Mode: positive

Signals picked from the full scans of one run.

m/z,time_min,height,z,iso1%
533.479,15.45,3.4e1,-,-
507.473,15.45,2.7e1,-,-
113.965,15.46,6.3e1,-,-
609.611,15.46,3.9e1,-,-
101.009,15.46,3.7e1,-,-
628.572,15.46,3.6e1,-,-
113.519,15.46,1.3e1,-,-
596.609,15.47,5.1e1,-,-
635.636,15.47,3.5e1,-,-
561.506,15.47,2.9e1,-,-
689.676,15.47,2.3e1,-,-
698.664,15.47,2.1e1,-,-
306.897,15.47,1.4e1,-,-
256.913,15.47,1.2e1,-,-
662.656,15.47,4.6e1,-,-
672.647,15.47,3.7e1,1,55
513.520,15.47,2.9e1,-,-
584.605,15.47,2.7e1,-,-
687.647,15.47,1.5e1,-,-
528.547,15.48,3.7e1,-,-
589.556,15.48,3.5e1,-,-
586.524,15.48,3.5e1,-,-
642.608,15.48,3.2e1,-,-
114.018,15.48,2.4e1,-,-
654.607,15.48,2.2e1,-,-
101.966,15.48,2.2e1,-,-
100.959,15.48,2.1e1,-,-
541.205,15.48,2.0e1,-,-
599.531,15.48,1.8e1,-,-
442.436,15.48,1.4e1,-,-
145.959,15.49,5.9e1,-,-
644.613,15.49,5.4e1,-,-
637.668,15.49,3.5e1,-,-
584.522,15.49,2.6e1,-,-
665.677,15.49,2.3e1,-,-
531.485,15.49,1.4e1,-,-
243.880,15.50,5.6e1,-,-
512.521,15.50,5.2e1,-,-
523.507,15.50,4.8e1,-,-
527.534,15.50,3.7e1,-,-
456.447,15.50,1.7e1,-,-
515.528,15.50,1.6e1,-,-
520.486,15.51,6.7e1,-,-
482.472,15.51,4.8e1,-,-
142.992,15.51,4.6e1,-,-
495.473,15.51,2.1e1,-,-
399.307,15.51,1.8e1,-,-
485.496,15.51,1.7e1,-,-
443.333,15.51,1.5e1,-,-
156.987,15.51,1.4e1,-,-
102.507,15.51,1.4e1,-,-
650.649,15.52,5.6e1,-,-
563.535,15.52,5.5e1,-,-
527.239,15.52,3.7e1,-,-
165.993,15.52,3.7e1,-,-
539.194,15.52,2.5e1,-,-
713.680,15.52,1.2e1,-,-
610.622,15.53,5.0e1,-,-
605.580,15.53,4.8e1,-,-
593.589,15.53,4.5e1,-,-
635.631,15.53,4.2e1,-,-
245.876,15.53,2.5e1,-,-
645.617,15.53,2.6e1,-,-
663.660,15.53,2.5e1,-,-
117.960,15.53,2.5e1,-,-
559.504,15.53,2.3e1,-,-
226.949,15.53,2.1e1,-,-
668.610,15.53,1.8e1,-,-
624.638,15.54,6.0e1,-,-
243.884,15.54,4.6e1,-,-
609.618,15.54,4.6e1,-,-
115.967,15.54,3.9e1,-,-
638.667,15.54,3.8e1,-,-
547.501,15.54,3.6e1,-,-
457.331,15.54,2.5e1,-,-
529.251,15.54,1.8e1,-,-
634.624,15.55,6.8e1,-,-
602.563,15.55,6.7e1,-,-
561.522,15.55,3.4e1,-,-
544.494,15.55,3.3e1,-,-
509.488,15.55,3.1e1,-,-
486.500,15.55,2.1e1,-,-
626.557,15.55,1.7e1,-,-
304.892,15.55,1.6e1,-,-
136.027,15.55,1.4e1,-,-
145.956,15.56,5.8e1,-,-
614.566,15.56,5.3e1,-,-
644.605,15.56,4.7e1,-,-
672.638,15.56,3.8e1,-,-
527.231,15.56,3.6e1,-,-
640.591,15.56,2.7e1,-,-
666.682,15.56,2.6e1,-,-
114.014,15.56,1.9e1,-,-
249.916,15.56,1.6e1,-,-
526.536,15.57,6.4e1,1,53
186.981,15.57,6.3e1,-,-
616.583,15.57,6.3e1,-,-
593.579,15.57,4.4e1,-,-
649.653,15.57,2.9e1,-,-
458.463,15.57,1.4e1,-,-
507.266,15.58,5.1e1,-,-
142.991,15.58,4.6e1,-,-
241.882,15.58,3.2e1,-,-
506.248,15.58,2.7e1,-,-
427.301,15.58,2.6e1,-,-
456.454,15.58,2.5e1,-,-
453.785,15.58,2.4e1,-,-
658.619,15.58,3.8e1,-,-
500.521,15.58,2.0e1,-,-
473.234,15.58,1.2e1,-,-
577.548,15.59,5.6e1,-,-
586.542,15.59,5.1e1,1,46
635.619,15.59,3.2e1,-,-
158.965,15.59,2.9e1,-,-
679.668,15.59,2.0e1,-,-
546.501,15.60,6.4e1,-,-
579.564,15.60,5.4e1,-,-
688.673,15.60,3.6e1,-,-
704.692,15.60,2.6e1,-,-
496.487,15.61,6.4e1,-,-
565.549,15.61,5.8e1,-,-
674.660,15.61,4.7e1,-,-
664.662,15.61,3.9e1,-,-
511.507,15.61,3.8e1,-,-
652.669,15.61,3.3e1,-,-
137.966,15.61,2.5e1,-,-
612.464,15.61,1.7e1,-,-
669.614,15.61,1.6e1,-,-
707.481,15.61,1.4e1,-,-
614.562,15.62,5.8e1,1,52
504.448,15.62,3.8e1,-,-
619.585,15.62,3.5e1,-,-
569.594,15.62,3.5e1,-,-
165.993,15.62,3.3e1,-,-
521.478,15.62,3.1e1,-,-
662.659,15.63,5.3e1,-,-
558.509,15.63,4.7e1,-,-
492.457,15.63,3.7e1,-,-
671.643,15.63,1.3e1,-,-
113.965,15.64,6.2e1,-,-
600.554,15.64,5.0e1,-,-
145.960,15.64,4.8e1,-,-
658.626,15.64,4.4e1,1,55
549.511,15.64,4.2e1,-,-
626.572,15.64,2.9e1,-,-
561.512,15.64,2.9e1,-,-
698.658,15.64,2.2e1,-,-
712.665,15.64,2.1e1,-,-
224.990,15.64,1.8e1,-,-
311.254,15.64,1.4e1,-,-
508.492,15.64,6.6e1,-,-
646.631,15.64,6.4e1,-,-
539.532,15.64,5.2e1,-,-
662.648,15.64,5.0e1,-,-
676.679,15.64,4.5e1,-,-
549.522,15.64,4.4e1,-,-
589.549,15.64,4.2e1,-,-
483.479,15.64,1.7e1,-,-
306.898,15.64,1.7e1,-,-
464.411,15.64,1.5e1,-,-
449.367,15.64,1.5e1,-,-
241.888,15.65,3.1e1,-,-
684.639,15.65,2.5e1,-,-
678.710,15.65,2.5e1,-,-
485.494,15.65,1.4e1,-,-
551.532,15.66,5.5e1,-,-
498.502,15.66,5.4e1,-,-
541.556,15.66,4.5e1,-,-
640.578,15.66,2.7e1,-,-
520.489,15.67,6.4e1,-,-
563.531,15.67,4.3e1,-,-
146.981,15.67,4.1e1,-,-
454.440,15.67,1.9e1,-,-
605.588,15.68,4.6e1,-,-
619.593,15.68,3.8e1,-,-
486.493,15.68,1.8e1,-,-
512.515,15.69,6.1e1,-,-
546.505,15.69,5.8e1,-,-
480.462,15.69,4.0e1,-,-
468.460,15.69,3.6e1,-,-
649.640,15.69,3.6e1,-,-
518.470,15.69,3.1e1,-,-
716.707,15.69,2.3e1,-,-
559.504,15.69,2.0e1,-,-
705.719,15.69,1.6e1,-,-
369.300,15.69,1.3e1,-,-
648.645,15.69,6.2e1,-,-
597.606,15.69,3.7e1,-,-
561.517,15.69,3.6e1,-,-
495.468,15.69,2.4e1,-,-
147.931,15.69,1.2e1,-,-
452.411,15.70,2.0e1,-,-
516.451,15.70,1.8e1,-,-
442.442,15.70,1.6e1,-,-
105.958,15.70,1.3e1,-,-
595.599,15.71,4.9e1,-,-
603.564,15.71,4.4e1,-,-
642.611,15.71,3.9e1,-,-
158.966,15.71,2.6e1,-,-
500.508,15.71,2.5e1,-,-
